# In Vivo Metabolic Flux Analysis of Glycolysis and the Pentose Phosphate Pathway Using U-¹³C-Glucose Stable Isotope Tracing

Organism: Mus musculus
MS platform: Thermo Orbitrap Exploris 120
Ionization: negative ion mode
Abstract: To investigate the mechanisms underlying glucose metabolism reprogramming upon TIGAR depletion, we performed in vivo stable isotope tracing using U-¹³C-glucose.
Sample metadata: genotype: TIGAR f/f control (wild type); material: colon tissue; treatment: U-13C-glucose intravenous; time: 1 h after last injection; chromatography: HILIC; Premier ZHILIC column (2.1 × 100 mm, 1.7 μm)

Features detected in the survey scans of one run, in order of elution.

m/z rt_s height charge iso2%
269.139 30 8.2e5 1 -
563.347 30 7.7e5 1 -
833.518 30 6.9e5 - -
501.322 30 5.8e5 1 -
530.302 30 5.4e5 1 37
807.503 30 3.9e5 1 -
760.513 30 3.7e5 1 -
169.123 30 2.6e5 - -
165.979 30 2.4e5 - -
72.993 30 2.1e5 - -
583.337 30 2.1e5 - -
237.150 30 2.1e5 - -
458.336 30 2.0e5 - -
344.244 30 1.9e5 - -
470.299 30 2.3e5 - -
583.359 30 2.1e5 - -
476.315 30 1.8e5 - -
215.165 31 8.4e5 - -
652.323 31 2.7e5 - -
107.050 31 1.3e6 - -
566.383 31 8.1e5 - -
603.350 31 5.5e5 - -
682.339 31 5.0e5 - -
80.965 31 2.5e5 - -
579.350 31 1.3e6 - -
540.367 31 1.1e6 - -
79.957 31 5.7e5 - -
1049.678 31 4.3e5 - -
566.346 31 4.0e5 1 -
556.327 31 3.8e5 - -
297.134 31 3.5e5 - -
535.316 31 3.4e5 - -
188.006 31 2.8e5 - -
138.587 31 1.9e5 - -
486.298 31 1.9e5 - -
257.139 31 1.9e5 - -
985.662 31 1.7e5 - -
201.150 31 3.5e5 - -
485.291 31 3.1e5 - -
539.337 31 2.5e5 - -
583.198 31 1.8e5 - -
904.568 31 1.7e5 - -
253.047 32 8.8e5 - -
690.337 32 8.1e5 1 -
532.341 32 7.3e5 1 -
534.357 32 6.3e5 - -
734.364 32 6.0e5 - -
505.257 32 5.3e5 - -
957.631 32 4.3e5 1 -
193.025 32 4.0e5 - -
316.042 32 4.0e5 - -
277.123 32 3.8e5 - -
636.349 32 3.5e5 - -
192.991 32 3.4e5 - -
487.343 32 3.3e5 - -
561.331 32 2.6e5 - -
369.214 32 2.4e5 - -
215.129 32 2.1e5 - -
285.207 32 2.0e5 - -
530.325 32 2.0e5 - -
481.257 32 7.8e5 1 -
536.209 32 6.8e5 1 -
716.353 32 4.9e5 1 -
732.348 32 4.8e5 - -
562.224 32 3.5e5 - -
541.370 32 3.2e5 - -
1001.657 32 3.1e5 - -
241.145 32 2.7e5 - -
435.252 32 2.2e5 - -
138.588 32 2.1e5 - -
529.258 32 1.8e5 - -
999.641 32 1.8e5 - -
502.294 32 1.3e6 1 -
143.108 32 1.2e6 - -
129.019 32 1.1e6 - -
975.642 32 1.1e6 1 19
931.616 32 8.3e5 1 -
580.235 32 6.5e5 1 -
73.029 32 5.1e5 - -
494.325 32 4.4e5 - -
492.310 32 3.8e5 - -
335.223 32 3.8e5 - -
915.584 32 3.2e5 - -
429.297 32 3.1e5 - -
469.257 32 3.1e5 - -
287.223 32 3.0e5 - -
270.208 32 3.0e5 - -
959.646 32 3.0e5 1 -
558.323 32 2.4e5 - -
706.332 32 2.3e5 - -
405.143 32 2.3e5 - -
463.343 32 2.3e5 - -
397.260 32 1.8e5 - -
943.615 32 1.7e5 - -
524.279 33 1.5e6 1 -
199.134 33 1.1e6 - -
187.134 33 1.1e6 - -
973.626 33 9.5e5 1 -
422.268 33 9.4e5 1 -
233.118 33 8.3e5 - -
947.611 33 7.7e5 1 -
450.207 33 7.6e5 1 -
99.009 33 7.2e5 - -
466.330 33 6.6e5 1 -
211.134 33 6.4e5 - -
434.268 33 6.2e5 - -
570.341 33 5.8e5 1 -
645.328 33 5.5e5 - -
177.092 33 5.5e5 - -
219.078 33 4.9e5 - -
408.252 33 4.9e5 - -
438.262 33 4.2e5 - -
71.014 33 4.1e5 - -
271.207 33 3.7e5 - -
959.611 33 3.6e5 - -
165.092 33 3.6e5 - -
225.150 33 3.5e5 - -
189.128 33 3.4e5 - -
961.626 33 3.2e5 1 -
598.372 33 3.1e5 - -
201.113 33 3.1e5 - -
327.218 33 2.9e5 - -
945.595 33 2.8e5 - -
917.600 33 2.8e5 - -
503.338 33 2.6e5 - -
449.327 33 2.6e5 - -
499.267 33 2.3e5 - -
513.203 33 2.3e5 - -
509.300 33 2.2e5 - -
448.283 33 2.1e5 - -
111.009 33 2.1e5 - -
255.160 33 2.1e5 - -
227.129 33 2.1e5 - -
606.936 33 2.0e5 - -
175.025 33 2.0e5 - -
527.298 33 1.7e5 - -
193.090 33 1.6e6 - -
353.233 33 1.6e6 1 -
489.322 33 1.4e6 1 -
565.302 33 1.3e6 - -
134.047 33 1.3e6 - -
487.307 33 1.2e6 1 -
473.327 33 9.6e5 1 -
203.082 33 7.9e5 - -
369.228 33 7.6e5 1 -
296.082 33 7.2e5 - -
329.233 33 6.1e5 - -
457.296 33 4.8e5 - -
576.331 33 4.7e5 - -
185.118 33 4.7e5 - -
914.649 33 4.2e5 - -
844.571 33 3.9e5 - -
173.991 33 3.6e5 - -
538.315 33 3.2e5 - -
933.595 33 3.2e5 - -
828.576 33 3.2e5 - -
592.362 33 2.7e5 - -
331.249 33 2.7e5 - -
349.238 33 2.7e5 - -
931.580 33 2.5e5 1 -
355.249 33 2.0e5 - -
251.129 33 1.9e5 - -
971.610 33 1.9e5 - -
854.591 33 1.9e5 - -
1002.661 33 1.8e5 1 -
498.262 33 1.8e5 - -
326.234 33 1.7e5 - -
383.244 33 1.2e6 1 -
872.602 33 4.6e5 1 -
496.304 33 4.1e5 - -
870.586 33 3.2e5 1 -
551.255 33 3.1e5 - -
829.580 33 2.8e5 - -
387.254 33 2.7e5 - -
381.265 33 2.5e5 - -
257.176 33 2.5e5 - -
863.604 33 2.4e5 - -
668.324 33 1.9e5 - -
405.265 33 1.2e6 1 -
427.262 33 1.0e6 1 28
522.284 33 5.5e5 - -
424.247 33 4.5e5 - -
473.289 33 3.3e5 - -
489.262 33 2.8e5 - -
487.273 33 2.5e5 - -
383.223 33 2.4e5 - -
912.633 33 2.1e5 1 -
465.286 34 4.5e5 - -
504.263 34 3.2e5 - -
664.322 34 2.8e5 - -
451.306 34 2.3e5 - -
208.976 34 5.7e5 - -
600.324 34 2.6e5 - -
663.318 34 5.7e5 - -
339.054 34 2.2e5 - -
306.077 34 1.8e5 - -
190.034 35 1.9e5 - -
112.986 36 5.6e5 - -
621.305 36 3.0e5 - -
188.986 36 1.2e6 1 -
112.986 36 6.6e5 - -
491.239 37 2.1e5 - -
585.352 37 2.3e5 1 -
843.595 37 1.9e5 - -
532.298 38 1.8e5 - -
134.895 39 9.5e5 - -
241.083 41 4.6e5 1 -
73.030 42 4.8e5 - -
141.017 42 4.2e5 - -
247.028 42 3.7e5 - -
171.103 43 3.0e5 - -
239.031 43 4.2e5 1 -
162.903 43 1.7e5 - -
168.989 43 6.3e5 - -
174.023 44 4.3e5 - -
201.025 44 8.9e5 - -
137.024 44 1.7e5 - -
134.895 45 6.2e5 - -
203.002 45 2.0e5 - -
116.929 46 1.4e6 - -
129.056 46 4.4e5 - -
201.025 46 8.7e5 - -
168.989 47 5.1e5 - -
200.014 47 4.8e5 - -
112.052 47 5.3e5 - -
182.046 47 2.9e5 1 -
311.223 47 1.9e5 - -
116.929 49 1.3e6 - -
606.353 49 5.6e5 1 -
168.989 49 5.6e5 - -
228.161 50 2.0e5 - -
217.018 51 4.0e5 1 -
168.989 52 5.8e5 - -
134.895 52 5.1e5 - -
227.067 53 2.8e5 1 -
259.046 53 4.2e5 1 -
116.929 54 1.5e6 - -
201.026 54 1.0e6 - -
405.265 54 8.1e5 - -
526.305 54 2.5e5 - -
546.282 54 3.8e5 - -
597.305 54 2.7e5 - -
134.895 54 4.8e5 - -
619.289 54 3.8e5 - -
149.061 54 3.0e5 1 -
146.966 54 4.7e5 - -
223.036 56 1.3e6 1 -
136.004 56 1.8e5 - -
194.906 57 4.0e5 - -
154.947 57 5.2e5 - -
201.026 57 1.2e6 - -
562.255 57 2.8e5 - -
406.268 57 2.2e5 - -
112.052 58 4.8e5 - -
257.078 58 1.7e5 1 -
212.002 59 1.4e6 - -
80.965 59 3.5e5 - -
119.976 60 1.9e5 - -
599.320 61 7.5e5 - -
196.994 61 2.1e5 - -
146.966 61 4.7e5 - -
85.004 62 5.9e5 - -
172.958 62 3.9e5 - -
146.966 62 5.0e5 - -
203.002 62 2.7e5 1 -
145.087 63 2.8e5 - -
369.228 63 6.3e5 - -
233.013 63 8.3e5 1 5
201.026 64 1.3e6 - -
168.989 64 5.0e5 - -
146.966 64 5.0e5 - -
134.895 65 4.8e5 - -
467.301 66 7.8e5 - -
139.076 66 2.1e5 - -
168.989 66 4.9e5 - -
112.052 66 4.7e5 - -
218.997 66 2.1e5 - -
175.018 67 2.2e5 - -
168.989 67 4.8e5 - -
135.044 67 2.6e5 - -
541.172 67 8.1e5 1 6
366.015 67 7.1e5 1 -
141.017 67 5.3e5 - -
533.186 67 5.2e5 1 5
571.289 67 4.8e5 - -
329.085 67 2.9e5 1 -
540.176 67 2.5e5 - -
408.101 67 2.1e5 1 15
674.377 68 1.5e6 1 10
348.080 68 4.0e5 1 -
80.917 68 2.4e5 - -
78.919 68 2.1e5 - -
383.028 68 1.9e5 - -
135.051 68 7.6e5 - -
492.258 68 1.8e5 1 -
489.283 69 4.7e5 - -
505.257 69 3.7e5 - -
201.026 69 1.6e6 - -
134.895 69 5.5e5 - -
503.268 70 4.3e5 - -
73.030 70 3.1e5 - -
168.989 70 4.7e5 - -
112.052 70 4.6e5 - -
468.305 70 2.4e5 - -
146.966 71 4.7e5 - -
85.004 71 4.4e5 - -
154.947 71 4.7e5 - -
549.292 71 1.9e5 - -
168.989 71 4.3e5 - -
82.954 73 7.7e5 - -
84.951 73 2.6e5 - -
168.989 73 4.2e5 - -
172.958 73 3.4e5 - -
146.966 74 5.9e5 - -
236.992 74 4.2e5 - -
194.013 74 1.0e6 - -
203.023 75 2.9e5 - -
112.052 75 4.5e5 - -
168.989 76 4.3e5 - -
111.020 76 8.6e5 - -
112.986 76 1.8e5 - -
153.031 77 4.6e5 1 -
197.023 77 3.8e5 - -
407.056 77 3.1e5 1 12
73.030 77 2.9e5 - -
80.917 77 2.6e5 - -
344.014 77 2.1e5 - -
228.051 78 1.3e6 - -
110.025 78 1.3e6 1 5
111.020 78 1.3e6 1 -
325.053 78 8.0e5 1 14
325.065 78 6.5e5 1 -
487.132 78 6.2e5 1 -
153.031 78 4.9e5 1 -
525.088 78 3.3e5 1 -
140.035 78 3.0e5 - -
328.040 78 2.6e5 - -
244.060 78 2.0e5 - -
322.988 78 2.0e5 - -
203.087 78 1.9e5 - -
423.030 78 1.8e5 1 21
509.114 78 1.8e5 1 -
324.986 78 1.7e5 - -
152.035 78 5.5e5 1 8
231.061 78 3.1e5 - -
112.986 78 2.2e5 - -
531.083 78 2.0e5 1 -
112.052 78 4.3e5 - -
150.023 78 5.9e5 1 7
401.083 79 4.5e5 1 -
417.057 79 3.9e5 1 -
78.919 79 2.3e5 - -
177.034 79 2.0e5 - -
229.055 79 1.7e5 - -
126.905 79 1.5e6 - -
112.986 79 2.5e5 - -
210.008 79 9.7e5 1 5
197.023 79 5.6e5 - -
342.987 79 3.7e5 1 -
117.929 79 2.0e5 - -
379.101 79 4.0e5 1 -
197.023 80 4.2e5 - -
121.029 80 2.7e5 - -
232.999 80 2.6e5 1 -
192.990 80 2.0e5 - -
92.025 80 7.5e5 1 -
136.028 80 3.8e5 - -
369.038 80 2.5e5 - -
327.987 80 2.1e5 1 -
234.957 80 1.5e6 1 3
309.026 80 9.8e5 1 7
89.024 80 2.6e5 - -
326.990 80 2.4e5 1 50
220.009 81 1.3e6 1 -
112.052 81 7.3e5 1 -
121.030 81 4.4e5 1 -
235.983 81 2.5e5 - -
391.016 81 2.4e5 1 19
119.947 81 1.8e5 - -
250.972 81 2.5e5 - -
251.970 81 1.9e5 - -
146.966 81 9.2e5 - -
299.025 81 3.3e5 - -
134.895 82 3.5e5 - -
89.024 82 2.4e5 - -
154.947 83 5.4e5 - -
172.958 83 4.0e5 - -
196.994 83 2.1e5 - -
254.949 83 2.5e5 - -
194.906 83 2.5e5 - -
141.017 84 5.7e5 - -
236.992 84 4.2e5 - -
110.976 85 1.5e6 - -
134.047 85 2.7e5 - -
194.906 85 2.9e5 - -
379.004 86 1.7e5 - -
131.071 86 7.1e5 1 3
117.056 88 1.8e5 - -
168.989 88 3.0e5 - -
85.004 89 4.0e5 - -
